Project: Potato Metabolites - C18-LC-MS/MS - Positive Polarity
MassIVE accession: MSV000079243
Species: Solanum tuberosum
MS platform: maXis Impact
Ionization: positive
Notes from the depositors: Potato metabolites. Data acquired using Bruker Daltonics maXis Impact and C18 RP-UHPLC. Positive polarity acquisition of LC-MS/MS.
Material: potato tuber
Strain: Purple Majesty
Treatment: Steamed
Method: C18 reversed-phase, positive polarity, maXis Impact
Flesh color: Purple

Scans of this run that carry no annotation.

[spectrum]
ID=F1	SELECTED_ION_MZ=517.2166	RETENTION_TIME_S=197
peak_mz	abundance
128.057	3
129.066	2
129.100	1
130.045	1
130.069	1
132.084	2
136.065	1
144.053	1
144.080	100
144.124	1
144.176	1
145.083	14
145.842	2
145.926	1
146.082	1
146.146	3
153.025	1
156.076	2
161.097	2
167.033	1
168.024	1
171.087	4
173.106	3
188.072	4
215.057	1
216.913	2
217.097	73
218.100	11
239.152	2
244.094	1
259.806	1
287.058	1
328.070	2
330.004	1
360.249	2
450.778	2

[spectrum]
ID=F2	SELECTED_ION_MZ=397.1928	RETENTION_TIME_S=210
peak_mz	abundance
84.041	4
88.041	5
91.053	4
97.027	4
104.054	4
110.068	5
113.987	4
115.857	4
119.049	10
127.050	4
128.062	4
129.051	4
129.097	5
130.087	11
136.061	7
147.044	100
147.113	6
148.047	15
149.048	5
150.093	5
150.972	4
159.077	4
167.115	7
181.047	5
187.071	5
187.104	5
200.072	4
215.135	4
216.104	4
218.114	6
235.144	5
270.085	4
288.081	4
313.153	15
314.159	6
343.164	6

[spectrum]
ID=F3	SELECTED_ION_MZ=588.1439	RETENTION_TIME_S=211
peak_mz	abundance
97.023	5
97.048	6
98.034	7
110.073	6
111.043	8
119.036	7
130.053	7
136.062	100
137.065	11
172.064	6
194.051	5
207.062	5
209.060	6
227.067	23
245.039	5
249.008	6
266.178	5
302.151	7
311.036	5
318.103	6
321.057	5
323.053	6
353.260	5
360.045	5
397.068	6
425.160	6
449.790	5
459.256	5
461.103	7
472.111	5
488.330	5
533.489	5
541.186	5
558.016	6
560.016	5
582.268	5

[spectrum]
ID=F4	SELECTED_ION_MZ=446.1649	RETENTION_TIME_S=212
peak_mz	abundance
81.059	10
83.063	12
95.020	9
112.052	20
120.076	11
127.086	10
128.109	9
136.063	18
137.062	9
138.056	9
139.043	11
147.086	12
149.021	9
152.072	13
167.033	33
168.038	12
170.027	18
170.097	11
173.098	10
179.047	9
181.050	100
182.077	9
195.006	11
199.089	9
199.148	14
201.121	17
212.037	9
213.076	9
238.063	11
248.051	18
268.037	11
286.107	12
317.059	12
329.058	9
401.236	10
426.170	11

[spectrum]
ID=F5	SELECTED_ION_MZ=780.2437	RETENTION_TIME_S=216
peak_mz	abundance
95.057	13
111.043	9
112.028	10
147.043	31
160.095	14
162.023	15
163.025	16
165.056	19
173.048	15
177.039	17
179.046	100
179.084	11
186.056	11
215.047	10
215.099	10
222.072	17
233.060	15
240.084	9
243.042	19
245.057	17
251.089	10
271.078	12
276.084	9
289.047	44
293.105	28
308.090	80
309.094	16
343.096	10
350.102	12
356.092	12
419.131	18
471.138	15
582.167	17
583.192	11
600.188	36
780.249	16

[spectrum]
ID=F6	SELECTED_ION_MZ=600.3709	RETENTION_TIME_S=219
peak_mz	abundance
123.093	11
129.103	22
130.049	12
136.075	23
159.077	20
163.036	32
168.114	13
169.109	11
169.133	56
179.032	12
185.124	16
186.122	21
188.068	20
189.076	14
196.112	14
197.130	64
198.130	12
202.079	17
217.156	16
231.115	17
238.117	39
254.150	16
270.137	12
287.173	22
298.185	17
314.205	38
315.209	14
317.065	14
318.079	16
355.079	11
451.147	12
483.293	34
499.610	13
501.299	13
535.318	12
600.370	100

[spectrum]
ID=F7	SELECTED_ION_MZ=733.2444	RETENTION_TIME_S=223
peak_mz	abundance
86.095	17
101.103	15
119.045	13
129.099	20
145.074	23
147.043	63
148.049	21
159.074	14
167.033	16
170.061	25
175.120	13
188.071	100
189.074	33
189.131	12
195.011	19
196.026	15
217.097	21
228.129	15
250.081	12
260.155	18
261.085	15
264.086	15
293.102	44
303.037	12
315.053	12
317.068	14
318.082	18
344.876	12
349.020	13
401.032	19
450.267	14
456.287	25
474.114	19
622.026	24
680.389	13
731.416	13

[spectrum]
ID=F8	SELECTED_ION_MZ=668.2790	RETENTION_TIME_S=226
peak_mz	abundance
96.087	3
110.072	4
112.111	3
123.042	11
167.034	19
167.057	6
177.026	4
201.124	4
209.043	9
222.112	42
223.113	5
266.162	9
293.185	61
294.188	17
295.192	4
310.216	4
317.065	100
318.068	15
319.072	5
335.078	12
336.081	5
345.063	4
367.159	10
367.270	4
368.172	4
433.917	4
479.118	13
505.194	8
506.211	4
507.190	4
529.354	4
531.315	52
532.321	22
533.329	4
625.173	11
626.179	7

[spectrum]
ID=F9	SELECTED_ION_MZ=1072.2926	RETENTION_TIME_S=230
peak_mz	abundance
111.042	4
119.047	5
147.044	100
148.046	9
155.047	4
167.034	50
177.053	9
185.043	5
185.176	4
209.043	9
221.049	4
250.076	5
258.042	11
259.051	4
265.153	21
266.157	9
275.090	11
293.101	64
293.177	6
294.104	21
295.084	7
317.065	13
318.073	5
329.088	8
335.076	14
337.072	5
347.078	6
414.123	6
416.100	5
420.093	5
459.130	5
460.133	6
479.123	6
497.126	4
787.220	8
1072.282	5

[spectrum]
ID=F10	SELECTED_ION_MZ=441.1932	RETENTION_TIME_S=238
peak_mz	abundance
77.037	2
84.079	2
86.099	2
89.038	3
112.111	4
117.032	6
120.080	2
127.042	2
129.102	8
129.138	8
130.145	2
135.044	17
136.049	2
137.070	2
145.028	17
157.106	2
162.054	3
163.039	100
164.041	14
165.044	4
208.059	2
211.023	2
220.096	42
221.101	9
222.109	3
225.103	1
250.080	2
260.213	2
282.098	2
291.170	22
292.174	8
294.062	5
331.200	2
365.252	9
366.255	3
367.263	2

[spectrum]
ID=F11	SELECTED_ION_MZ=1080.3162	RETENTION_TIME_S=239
peak_mz	abundance
145.027	1
163.039	100
164.041	13
355.102	33
356.105	6
357.105	1
374.075	2
377.085	5
551.121	1
747.138	3

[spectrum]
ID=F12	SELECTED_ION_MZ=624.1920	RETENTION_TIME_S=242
peak_mz	abundance
117.033	1
124.039	5
145.027	11
146.031	1
147.041	1
149.059	2
163.036	1
177.055	62
178.058	6
195.064	1
262.139	1
289.942	2
290.923	2
317.065	2
321.097	4
329.956	1
331.954	2
339.107	1
347.074	3
351.958	2
353.955	2
373.963	1
393.970	4
413.977	2
415.971	2
455.985	3
475.991	4
477.989	6
478.981	2
540.006	16
541.010	3
558.014	5
559.014	1
622.028	100

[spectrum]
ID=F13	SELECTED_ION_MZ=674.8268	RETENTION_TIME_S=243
peak_mz	abundance
86.101	19
129.103	19
136.074	100
137.084	23
145.052	25
147.043	30
149.024	21
163.086	19
167.032	37
174.087	19
175.119	40
177.052	23
182.111	23
188.066	23
202.080	19
233.092	19
250.118	26
261.088	24
276.176	18
278.115	60
279.126	20
287.051	20
299.093	32
305.068	35
312.201	19
318.119	19
371.238	23
462.156	18
463.138	32
464.144	23
480.179	28
529.297	47
535.627	20
560.308	19
579.233	37
616.339	21

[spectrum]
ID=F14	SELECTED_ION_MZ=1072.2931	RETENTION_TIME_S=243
peak_mz	abundance
86.014	3
111.042	5
147.043	27
165.053	3
167.031	8
209.044	9
210.055	4
214.052	8
232.064	10
250.073	3
257.083	3
275.090	8
284.081	3
291.093	5
293.100	26
294.100	4
317.065	100
317.152	4
318.069	22
335.075	32
336.076	5
337.074	3
348.070	4
377.078	3
396.112	5
414.121	10
415.124	5
479.118	32
480.125	7
892.229	25
893.229	13
894.230	3
895.227	3
1054.289	23
1055.297	11
1056.284	4

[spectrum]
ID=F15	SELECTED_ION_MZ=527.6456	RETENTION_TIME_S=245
peak_mz	abundance
85.028	2
91.056	2
104.999	3
116.066	2
119.049	3
120.082	2
122.028	9
124.024	3
127.043	2
129.101	6
129.134	2
136.075	10
144.064	2
147.044	20
148.045	5
163.037	3
167.033	2
177.055	3
183.162	2
189.086	2
195.089	2
207.111	2
220.096	7
223.059	4
249.161	2
291.170	6
298.152	2
312.092	3
317.064	100
318.069	15
319.071	6
329.059	2
479.120	5
480.128	2
481.125	2
525.155	2

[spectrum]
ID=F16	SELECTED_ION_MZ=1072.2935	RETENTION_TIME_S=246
peak_mz	abundance
111.044	4
147.044	53
148.047	6
167.034	100
168.037	11
169.050	6
185.044	6
209.044	6
211.023	5
213.089	5
214.053	7
231.100	4
232.064	5
258.043	23
259.055	4
275.090	7
277.069	5
284.080	4
293.102	56
294.105	10
295.084	4
311.076	4
313.090	3
317.065	19
318.067	5
329.085	17
335.075	25
336.077	5
414.120	6
420.094	8
459.129	22
460.132	6
479.117	7
780.198	4
1054.287	4
1055.282	3

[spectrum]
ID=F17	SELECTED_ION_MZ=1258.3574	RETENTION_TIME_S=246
peak_mz	abundance
147.044	37
148.047	5
162.021	4
167.034	68
168.036	7
169.048	8
179.048	30
189.032	11
209.042	5
233.059	13
245.058	5
275.091	7
289.049	6
290.081	6
293.101	56
294.105	8
308.091	100
309.094	18
310.092	5
315.053	35
316.053	6
317.065	27
329.087	8
335.075	17
400.117	7
418.126	6
444.107	8
459.128	25
460.132	6
470.142	9
477.106	4
479.116	9
600.183	14
606.158	5
1240.349	4
1258.357	12

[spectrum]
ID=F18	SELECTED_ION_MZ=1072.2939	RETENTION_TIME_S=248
peak_mz	abundance
147.044	100
148.048	11
167.033	71
168.036	6
169.047	8
209.044	5
213.089	8
214.055	5
231.101	6
232.064	10
258.044	23
275.090	14
293.102	90
294.103	22
295.080	7
299.078	6
311.081	6
317.065	86
318.067	23
329.079	16
335.075	20
336.079	11
347.072	10
414.120	5
415.130	6
420.098	9
459.130	18
460.129	8
479.121	22
783.211	8
892.225	20
893.232	8
945.257	7
1054.284	24
1055.289	14
1072.300	6

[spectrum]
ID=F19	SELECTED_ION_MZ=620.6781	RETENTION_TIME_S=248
peak_mz	abundance
147.043	12
162.022	16
167.032	7
179.046	18
233.057	5
245.057	5
248.978	5
267.943	4
269.939	4
287.942	5
289.942	9
290.926	7
308.091	8
311.944	6
317.065	100
318.066	15
329.955	5
331.953	16
341.067	5
351.958	7
353.954	6
371.971	5
391.975	6
393.971	23
395.969	9
413.974	16
415.971	9
455.987	21
475.991	25
477.990	41
479.112	5
494.005	6
540.006	92
541.006	13
558.013	30
559.018	5

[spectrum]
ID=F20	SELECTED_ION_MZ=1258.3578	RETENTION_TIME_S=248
peak_mz	abundance
119.049	7
147.044	88
148.048	8
167.033	42
179.048	18
189.033	8
209.047	7
213.095	6
233.062	8
275.090	10
289.051	7
293.101	100
294.104	8
295.081	12
308.091	55
309.093	8
310.084	6
315.055	26
317.065	48
318.069	15
329.085	7
335.076	17
444.104	9
459.127	14
479.119	17
480.122	7
600.183	13
601.185	6
606.165	6
762.248	5
1078.292	10
1079.295	5
1240.361	14
1241.341	12
1242.339	7
1258.357	8

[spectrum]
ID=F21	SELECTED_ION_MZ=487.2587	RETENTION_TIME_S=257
peak_mz	abundance
101.070	3
107.049	2
110.070	6
111.045	1
119.048	3
128.107	2
129.101	3
136.075	10
143.080	4
147.044	100
148.047	4
155.119	1
156.076	15
157.076	1
169.096	1
173.128	30
174.132	5
200.103	8
201.054	4
201.121	9
207.114	2
217.048	1
226.119	2
235.107	3
243.146	2
269.161	4
271.138	5
272.160	2
275.092	26
276.099	2
292.126	5
293.101	5
335.169	1
340.198	2
363.164	4
477.246	1

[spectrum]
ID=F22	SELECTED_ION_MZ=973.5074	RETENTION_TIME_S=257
peak_mz	abundance
127.157	7
147.045	21
148.050	15
156.076	18
163.036	10
167.033	7
173.124	8
175.120	8
179.046	7
200.102	7
211.061	8
269.160	9
272.156	7
275.092	24
293.100	21
294.102	7
303.047	7
325.136	7
340.199	19
341.201	7
434.207	9
453.245	7
471.255	8
496.147	7
503.254	13
522.309	7
616.305	7
635.333	10
687.347	14
702.351	8
705.343	16
742.395	7
773.225	7
800.440	9
819.454	8
973.512	100

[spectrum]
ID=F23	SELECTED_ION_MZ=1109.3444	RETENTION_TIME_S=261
peak_mz	abundance
139.037	3
147.044	12
147.077	2
163.037	2
167.034	6
179.033	3
181.048	3
209.046	2
275.055	3
275.090	6
287.055	3
293.102	20
294.103	5
317.069	2
323.116	2
329.065	56
330.069	15
331.071	2
347.076	100
348.078	28
349.080	3
457.113	3
475.101	2
491.118	7
493.118	2
509.129	3
621.162	4
622.161	3
639.172	3
640.172	2
783.211	22
784.216	10
785.220	2
945.267	23
946.268	13
947.272	4

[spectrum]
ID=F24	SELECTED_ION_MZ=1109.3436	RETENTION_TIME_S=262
peak_mz	abundance
111.046	3
147.043	14
148.048	3
167.035	10
177.055	3
179.033	4
209.043	3
275.057	3
275.093	7
276.090	3
287.057	3
293.102	21
294.106	4
317.063	20
329.066	55
330.066	8
347.075	100
348.079	12
349.080	4
479.118	9
491.118	7
492.126	3
509.125	3
621.158	3
639.174	3
640.162	3
771.217	3
783.209	18
784.213	10
787.214	3
933.264	4
934.263	3
945.263	12
946.273	8
949.257	3
950.266	3

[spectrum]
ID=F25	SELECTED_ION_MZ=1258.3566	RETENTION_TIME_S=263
peak_mz	abundance
147.044	81
148.047	14
167.034	92
168.037	11
169.049	9
179.049	21
185.044	5
189.033	14
209.042	10
213.090	8
233.059	6
257.081	6
259.058	6
275.091	21
277.072	7
289.047	7
290.082	5
293.102	100
294.104	12
295.079	6
308.090	83
309.094	14
315.064	18
317.065	8
329.086	11
335.076	32
400.119	7
418.127	9
444.105	9
459.127	41
460.129	9
600.183	10
606.160	5
804.210	6
966.260	6
1258.361	11

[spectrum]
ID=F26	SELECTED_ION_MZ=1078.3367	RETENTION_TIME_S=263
peak_mz	abundance
139.039	2
147.044	12
148.046	2
151.038	2
167.032	7
169.048	1
179.032	4
181.050	2
275.055	2
275.090	9
276.094	2
287.054	2
293.102	22
294.107	3
303.050	2
329.065	48
330.069	10
347.076	100
348.079	20
349.082	3
455.153	2
457.109	2
475.104	2
491.116	6
492.118	2
509.125	3
621.159	3
622.160	2
639.172	3
783.211	17
784.213	7
785.217	2
945.263	16
946.267	7
947.270	3
1078.334	2

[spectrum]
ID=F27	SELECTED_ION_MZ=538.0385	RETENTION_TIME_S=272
peak_mz	abundance
84.081	9
120.078	16
129.102	100
136.074	25
144.078	7
147.044	15
159.074	13
167.032	6
169.103	7
171.147	11
172.071	14
177.049	9
216.100	9
226.119	8
242.186	10
245.186	9
247.143	8
248.149	8
249.124	10
270.179	15
275.139	10
276.167	7
292.165	45
329.060	12
332.075	10
343.079	7
359.117	7
363.185	7
373.282	16
374.084	8
387.242	15
388.239	9
405.252	20
406.248	7
491.278	7
536.344	16

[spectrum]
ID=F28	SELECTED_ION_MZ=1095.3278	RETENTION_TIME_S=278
peak_mz	abundance
129.101	3
139.038	5
147.044	23
167.034	4
181.049	5
197.057	3
226.156	5
275.091	10
293.102	32
294.107	3
317.066	35
318.067	9
329.067	37
330.068	4
343.079	10
347.076	100
348.078	21
349.076	3
361.091	18
362.095	5
455.163	3
457.119	4
479.119	8
480.119	4
491.117	4
639.169	6
771.213	8
772.212	3
783.209	8
784.215	7
797.229	4
933.259	6
934.277	4
945.268	6
946.260	4
1095.331	4

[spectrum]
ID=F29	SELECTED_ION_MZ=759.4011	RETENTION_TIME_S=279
peak_mz	abundance
84.043	15
84.082	24
129.101	41
136.075	11
147.042	34
147.075	27
148.045	12
198.132	11
200.140	15
211.144	14
212.104	12
226.122	13
227.102	11
228.136	13
244.137	12
276.173	12
287.056	18
317.060	29
326.173	29
327.155	11
341.146	14
358.170	20
386.215	14
502.297	18
556.309	16
568.303	15
590.330	11
622.031	16
628.327	15
636.833	13
637.331	15
659.359	12
683.338	26
686.878	23
702.328	10
759.400	100

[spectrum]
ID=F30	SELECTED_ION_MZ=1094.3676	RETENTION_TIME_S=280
peak_mz	abundance
139.037	11
147.043	30
148.046	6
167.034	7
179.033	6
181.045	4
231.108	4
275.093	4
293.102	38
294.104	6
317.065	45
318.072	7
329.011	4
329.065	58
330.068	11
331.079	7
343.084	10
347.076	100
347.228	4
348.080	23
349.075	7
361.092	8
457.100	8
479.121	10
491.122	5
492.124	5
509.140	5
621.157	7
771.214	14
772.219	5
783.218	22
784.214	4
933.257	6
934.273	7
945.261	8
946.282	8

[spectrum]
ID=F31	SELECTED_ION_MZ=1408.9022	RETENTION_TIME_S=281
peak_mz	abundance
317.066	100
317.148	1
318.069	19
319.072	3
479.118	31
480.121	7
481.124	2
771.212	39
772.215	16
773.219	5
774.220	1
933.265	63
934.268	35
935.269	13
936.273	4

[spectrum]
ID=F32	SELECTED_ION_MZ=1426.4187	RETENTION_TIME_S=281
peak_mz	abundance
147.042	5
167.033	2
275.093	2
293.101	8
294.104	3
317.065	100
317.142	1
318.070	19
319.069	4
320.077	2
331.090	1
335.075	8
336.081	1
479.034	1
479.118	37
480.121	10
481.120	3
497.131	1
771.212	37
772.215	20
773.217	6
933.264	82
933.422	1
934.268	45
935.269	14
936.272	3
937.277	1
939.362	1
939.531	1
963.270	2
973.254	4
974.262	2

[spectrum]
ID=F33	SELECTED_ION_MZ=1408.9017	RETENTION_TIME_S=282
peak_mz	abundance
317.066	100
318.069	17
319.072	3
479.118	30
480.121	8
481.122	2
771.211	30
772.214	14
773.217	4
774.222	2
933.266	58
934.269	30
935.271	11
936.272	3
937.276	1

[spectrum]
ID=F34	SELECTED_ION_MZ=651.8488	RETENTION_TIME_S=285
peak_mz	abundance
96.048	4
98.026	4
101.111	4
120.076	4
131.074	4
133.061	4
136.074	4
147.044	100
148.050	12
157.134	7
167.032	4
168.037	4
183.156	4
195.083	4
199.058	5
200.137	4
201.129	4
208.073	5
229.097	8
243.108	4
279.103	5
285.151	4
293.103	29
294.106	7
300.162	5
307.668	4
311.164	4
317.068	8
323.090	3
355.206	4
356.188	5
367.193	4
488.082	7
489.090	4
592.876	5
593.787	4

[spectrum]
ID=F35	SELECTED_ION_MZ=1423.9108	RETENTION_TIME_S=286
peak_mz	abundance
147.046	2
275.089	3
293.102	7
317.066	100
318.069	21
319.071	4
335.076	7
455.161	1
479.118	37
480.121	9
481.122	2
497.124	2
771.212	29
772.217	12
773.218	6
801.222	8
802.229	4
803.225	2
933.264	53
934.269	28
935.269	9
936.270	3
937.283	1
963.276	16
964.283	7
965.274	2
973.246	2

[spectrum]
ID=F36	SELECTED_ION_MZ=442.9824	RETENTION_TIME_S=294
peak_mz	abundance
86.098	44
107.052	19
113.091	16
115.050	16
116.069	27
129.100	27
136.075	100
147.048	19
153.067	18
157.110	35
176.119	30
182.128	18
185.104	21
185.164	49
202.105	18
213.161	26
216.132	17
222.086	18
225.170	29
226.125	26
229.156	37
236.139	22
239.147	33
251.100	33
253.165	63
254.166	18
256.176	24
270.191	28
271.177	26
288.198	19
329.170	16
364.208	19
382.222	19
402.213	18
408.718	26
419.245	36

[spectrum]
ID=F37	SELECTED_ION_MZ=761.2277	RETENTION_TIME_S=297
peak_mz	abundance
111.047	4
115.088	3
119.047	4
129.055	3
129.099	3
147.044	100
148.046	9
157.094	3
169.047	5
170.097	4
173.057	4
177.055	4
189.104	3
205.045	6
213.093	7
215.069	4
223.060	8
231.099	3
249.039	79
250.043	11
251.044	5
275.089	8
289.069	5
293.102	41
294.106	10
303.050	5
304.055	8
307.073	3
317.061	4
411.089	18
412.095	3
413.122	4
469.131	6
622.020	7
703.172	4
754.460	3

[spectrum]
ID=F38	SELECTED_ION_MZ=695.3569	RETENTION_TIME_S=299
peak_mz	abundance
85.031	19
101.077	22
120.081	23
129.101	90
147.045	32
147.077	37
167.031	24
173.129	34
183.150	47
185.167	22
186.080	17
191.081	34
202.083	25
207.067	80
207.118	22
211.143	24
214.126	17
222.122	23
228.134	29
230.075	36
251.109	23
282.103	18
289.133	18
296.165	18
298.144	20
307.128	24
314.155	21
317.058	19
318.077	19
323.109	18
325.142	100
326.168	49
327.134	17
398.234	19
580.816	24
638.845	19

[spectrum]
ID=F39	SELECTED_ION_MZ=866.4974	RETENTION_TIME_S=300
peak_mz	abundance
110.072	1
129.102	1
147.044	1
177.056	1
245.124	1
293.103	1
317.077	1
416.133	1
855.269	1
866.496	100

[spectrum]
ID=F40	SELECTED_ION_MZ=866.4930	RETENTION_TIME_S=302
peak_mz	abundance
120.081	5
136.069	3
147.044	15
167.068	4
177.049	4
182.084	3
189.129	3
219.151	4
227.095	3
228.141	4
244.093	4
247.136	4
249.999	4
293.102	9
300.128	4
310.127	4
311.176	5
317.064	10
317.156	3
386.199	4
437.257	4
502.315	4
505.253	5
508.284	4
529.203	4
618.349	7
643.316	4
658.363	4
771.450	5
790.463	3
826.427	5
850.527	4
853.372	3
863.987	9
864.482	8
866.495	100
